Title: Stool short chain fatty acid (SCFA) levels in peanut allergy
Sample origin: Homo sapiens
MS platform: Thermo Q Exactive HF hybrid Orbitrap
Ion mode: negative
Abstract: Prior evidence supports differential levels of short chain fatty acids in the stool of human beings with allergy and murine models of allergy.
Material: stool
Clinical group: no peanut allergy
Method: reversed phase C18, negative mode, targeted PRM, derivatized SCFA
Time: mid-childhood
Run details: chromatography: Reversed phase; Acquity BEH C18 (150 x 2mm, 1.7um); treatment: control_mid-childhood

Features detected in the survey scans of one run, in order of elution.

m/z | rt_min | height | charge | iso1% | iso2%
308.1249 | 9.33 | 2.9e4 | - | - | -
320.8905 | 9.33 | 2.1e4 | - | - | -
344.1615 | 9.33 | 1.7e4 | - | - | -
297.9004 | 9.33 | 1.2e4 | - | - | -
241.8820 | 9.33 | 1.1e4 | - | - | -
165.9296 | 9.33 | 7.2e3 | - | - | -
318.8745 | 9.33 | 1.2e4 | - | - | -
167.8356 | 9.34 | 9.7e3 | - | - | -
464.8780 | 9.34 | 7.4e3 | - | - | -
369.9052 | 9.34 | 7.1e3 | - | - | -
271.1549 | 9.35 | 1.9e4 | - | - | -
343.8667 | 9.35 | 1.3e4 | - | - | -
150.9817 | 9.35 | 1.2e4 | - | - | -
261.8920 | 9.35 | 8.4e3 | - | - | -
389.8914 | 9.35 | 7.0e3 | - | - | -
425.1250 | 9.35 | 6.7e3 | - | - | -
392.8694 | 9.35 | 6.4e3 | - | - | -
261.8506 | 9.35 | 1.8e4 | - | - | -
316.8965 | 9.35 | 7.8e3 | - | - | -
327.1908 | 9.35 | 7.6e3 | - | - | -
243.9556 | 9.35 | 7.5e3 | - | - | -
169.8327 | 9.35 | 7.1e3 | - | - | -
292.9087 | 9.36 | 1.2e4 | - | - | -
232.9313 | 9.36 | 9.4e3 | - | - | -
344.1251 | 9.36 | 9.2e3 | - | - | -
294.9847 | 9.36 | 9.1e3 | - | - | -
365.8886 | 9.36 | 8.7e3 | - | - | -
174.0010 | 9.36 | 6.8e3 | - | - | -
215.9295 | 9.36 | 1.8e4 | - | - | -
156.8944 | 9.36 | 1.5e4 | - | - | -
208.0608 | 9.36 | 1.3e4 | - | - | -
339.9081 | 9.36 | 7.6e3 | - | - | -
409.1657 | 9.37 | 7.6e3 | - | - | -
342.2129 | 9.37 | 1.4e4 | - | - | -
321.1567 | 9.37 | 1.3e4 | - | - | -
217.9275 | 9.38 | 1.4e4 | - | - | -
219.9494 | 9.38 | 8.2e3 | - | - | -
402.1858 | 9.38 | 7.6e3 | - | - | -
273.1341 | 9.38 | 6.5e3 | - | - | -
196.9431 | 9.38 | 9.1e3 | - | - | -
203.0555 | 9.38 | 7.9e3 | - | - | -
265.8896 | 9.39 | 1.9e4 | - | - | -
467.0541 | 9.39 | 1.3e4 | - | - | -
339.1631 | 9.39 | 1.3e4 | - | - | -
385.8796 | 9.39 | 8.4e3 | - | - | -
345.9013 | 9.39 | 8.4e3 | - | - | -
313.1280 | 9.39 | 8.0e3 | - | - | -
319.8887 | 9.39 | 7.3e3 | - | - | -
332.0765 | 9.39 | 2.8e4 | - | - | -
435.0433 | 9.39 | 1.4e4 | - | - | -
449.0152 | 9.39 | 1.1e4 | - | - | -
461.0373 | 9.39 | 8.2e3 | - | - | -
350.9234 | 9.39 | 6.6e3 | - | - | -
297.0619 | 9.40 | 1.3e4 | - | - | -
176.8831 | 9.40 | 1.2e4 | - | - | -
477.0103 | 9.40 | 1.2e4 | - | - | -
291.8835 | 9.40 | 1.1e4 | - | - | -
305.9173 | 9.40 | 8.8e3 | - | - | -
285.1704 | 9.40 | 8.6e3 | - | - | -
154.9894 | 9.40 | 8.6e3 | - | - | -
235.8616 | 9.40 | 8.3e3 | - | - | -
182.9205 | 9.40 | 7.1e3 | - | - | -
287.1499 | 9.40 | 6.6e3 | - | - | -
162.0185 | 9.40 | 6.5e3 | - | - | -
165.8933 | 9.40 | 9.3e3 | - | - | -
395.0718 | 9.40 | 7.6e3 | - | - | -
299.1595 | 9.41 | 2.6e4 | - | - | -
209.8330 | 9.41 | 1.5e4 | - | - | -
323.1683 | 9.41 | 1.1e4 | - | - | -
223.9014 | 9.41 | 9.3e3 | - | - | -
250.1444 | 9.41 | 9.1e3 | - | - | -
170.8322 | 9.41 | 7.9e3 | - | - | -
403.8780 | 9.41 | 7.2e3 | - | - | -
380.1592 | 9.41 | 7.1e3 | - | - | -
399.9195 | 9.41 | 7.0e3 | - | - | -
265.9103 | 9.41 | 7.0e3 | - | - | -
310.8618 | 9.41 | 6.5e3 | - | - | -
309.8793 | 9.41 | 1.2e4 | - | - | -
459.8840 | 9.41 | 6.9e3 | - | - | -
400.9089 | 9.41 | 6.7e3 | - | - | -
209.0118 | 9.41 | 6.4e3 | - | - | -
247.9231 | 9.42 | 1.3e4 | - | - | -
255.8216 | 9.42 | 1.3e4 | - | - | -
329.8381 | 9.42 | 9.8e3 | - | - | -
488.0806 | 9.42 | 8.4e3 | - | - | -
407.1871 | 9.42 | 7.2e3 | - | - | -
383.2073 | 9.43 | 2.3e4 | - | - | -
301.9178 | 9.43 | 1.2e4 | - | - | -
437.8482 | 9.43 | 7.1e3 | - | - | -
337.2018 | 9.44 | 1.7e4 | - | - | -
257.8187 | 9.44 | 1.3e4 | - | - | -
242.8743 | 9.44 | 1.0e4 | - | - | -
187.8727 | 9.44 | 8.2e3 | - | - | -
356.1148 | 9.44 | 7.6e3 | - | - | -
286.9079 | 9.44 | 7.5e3 | - | - | -
308.1249 | 9.44 | 2.5e4 | - | - | -
182.8991 | 9.44 | 1.6e4 | - | - | -
345.1706 | 9.44 | 1.3e4 | - | - | -
267.8477 | 9.44 | 1.3e4 | - | - | -
227.1283 | 9.44 | 1.0e4 | - | - | -
342.1458 | 9.44 | 7.7e3 | - | - | -
485.0592 | 9.44 | 6.8e3 | - | - | -
228.9935 | 9.44 | 6.7e3 | - | - | -
300.0985 | 9.45 | 1.8e4 | - | - | -
317.8919 | 9.45 | 1.4e4 | - | - | -
257.1027 | 9.45 | 1.2e4 | - | - | -
428.0972 | 9.45 | 9.1e3 | - | - | -
309.8561 | 9.45 | 7.8e3 | - | - | -
386.8620 | 9.45 | 7.2e3 | - | - | -
373.1491 | 9.45 | 9.9e3 | - | - | -
415.1372 | 9.46 | 2.1e4 | - | - | -
439.1404 | 9.46 | 1.9e4 | - | - | -
395.1506 | 9.46 | 8.6e3 | - | - | -
329.1600 | 9.46 | 8.0e3 | - | - | -
162.8923 | 9.46 | 7.9e3 | - | - | -
200.1284 | 9.46 | 6.6e3 | - | - | -
265.8506 | 9.47 | 1.9e4 | - | - | -
215.0092 | 9.47 | 1.5e4 | - | - | -
229.1439 | 9.47 | 1.5e4 | - | - | -
353.2001 | 9.47 | 1.1e4 | - | - | -
174.9136 | 9.48 | 1.5e4 | - | - | -
324.8819 | 9.48 | 1.3e4 | - | - | -
165.0182 | 9.48 | 1.3e4 | - | - | -
437.0705 | 9.48 | 1.1e4 | - | - | -
180.9293 | 9.48 | 9.9e3 | - | - | -
173.1173 | 9.49 | 2.4e4 | - | - | -
493.1486 | 9.49 | 1.6e4 | - | - | -
319.0487 | 9.49 | 2.7e4 | - | - | -
253.1442 | 9.49 | 2.6e4 | - | - | -
443.8650 | 9.49 | 2.3e4 | - | - | -
181.9165 | 9.49 | 2.2e4 | - | - | -
265.1476 | 9.49 | 2.1e4 | - | - | -
340.0083 | 9.49 | 1.9e4 | - | - | -
277.0141 | 9.49 | 1.9e4 | - | - | -
442.0036 | 9.50 | 2.7e4 | - | - | -
278.0932 | 9.50 | 2.6e4 | - | - | -
257.1392 | 9.50 | 2.6e4 | - | - | -
405.0597 | 9.50 | 1.8e4 | - | - | -
423.1457 | 9.50 | 1.7e4 | - | - | -
152.0453 | 9.51 | 2.4e4 | - | - | -
227.9660 | 9.51 | 2.1e4 | - | - | -
315.1388 | 9.51 | 1.9e4 | - | - | -
277.1788 | 9.51 | 1.9e4 | - | - | -
314.8736 | 9.51 | 1.8e4 | - | - | -
359.1700 | 9.51 | 1.7e4 | - | - | -
359.8707 | 9.51 | 1.6e4 | - | - | -
379.9215 | 9.51 | 1.2e4 | - | - | -
369.0804 | 9.52 | 2.8e4 | - | - | -
199.9355 | 9.52 | 2.8e4 | - | - | -
323.0839 | 9.52 | 2.1e4 | - | - | -
174.9962 | 9.52 | 1.8e4 | - | - | -
294.9146 | 9.53 | 2.8e4 | - | - | -
333.0152 | 9.53 | 2.4e4 | - | - | -
385.0483 | 9.53 | 2.3e4 | - | - | -
204.9558 | 9.53 | 2.1e4 | - | - | -
174.9142 | 9.53 | 1.6e4 | - | - | -
175.9677 | 9.53 | 1.5e4 | - | - | -
304.0910 | 9.53 | 1.9e4 | - | - | -
282.1090 | 9.54 | 2.8e4 | - | - | -
385.9386 | 9.55 | 9.7e3 | - | - | -
298.9429 | 9.55 | 1.9e4 | - | - | -
381.1351 | 9.55 | 1.5e4 | - | - | -
297.2458 | 9.55 | 1.4e4 | - | - | -
252.9962 | 9.55 | 1.3e4 | - | - | -
257.0756 | 9.55 | 1.0e4 | - | - | -
285.1704 | 9.55 | 9.9e3 | - | - | -
430.8602 | 9.55 | 9.2e3 | - | - | -
322.9040 | 9.55 | 8.9e3 | - | - | -
182.9876 | 9.55 | 8.6e3 | - | - | -
257.1753 | 9.55 | 7.5e3 | - | - | -
258.9155 | 9.56 | 2.1e4 | - | - | -
174.9137 | 9.56 | 1.7e4 | - | - | -
329.1261 | 9.56 | 1.2e4 | - | - | -
394.8913 | 9.56 | 1.2e4 | - | - | -
313.1113 | 9.56 | 1.1e4 | - | - | -
223.9014 | 9.56 | 1.0e4 | - | - | -
292.8703 | 9.56 | 9.7e3 | - | - | -
464.8780 | 9.56 | 7.5e3 | - | - | -
266.1303 | 9.57 | 2.7e4 | - | - | -
336.1755 | 9.57 | 1.7e4 | - | - | -
302.1075 | 9.57 | 1.5e4 | - | - | -
283.0854 | 9.57 | 9.4e3 | - | - | -
325.1112 | 9.57 | 9.5e3 | - | - | -
159.1015 | 9.57 | 7.3e3 | - | - | -
239.9345 | 9.57 | 6.7e3 | - | - | -
315.1440 | 9.57 | 6.5e3 | - | - | -
275.9058 | 9.57 | 6.4e3 | - | - | -
159.9808 | 9.58 | 8.0e3 | - | - | -
286.9079 | 9.58 | 7.9e3 | - | - | -
187.8727 | 9.58 | 7.4e3 | - | - | -
266.9236 | 9.59 | 2.8e4 | - | - | -
253.1442 | 9.59 | 1.2e4 | - | - | -
287.1498 | 9.59 | 7.6e3 | - | - | -
369.1269 | 9.59 | 6.9e3 | - | - | -
274.8855 | 9.59 | 6.7e3 | - | - | -
234.1576 | 9.59 | 6.7e3 | - | - | -
219.9494 | 9.59 | 9.9e3 | - | - | -
347.0122 | 9.60 | 2.7e4 | - | - | -
297.0641 | 9.60 | 1.7e4 | - | - | -
323.1497 | 9.60 | 1.3e4 | - | - | -
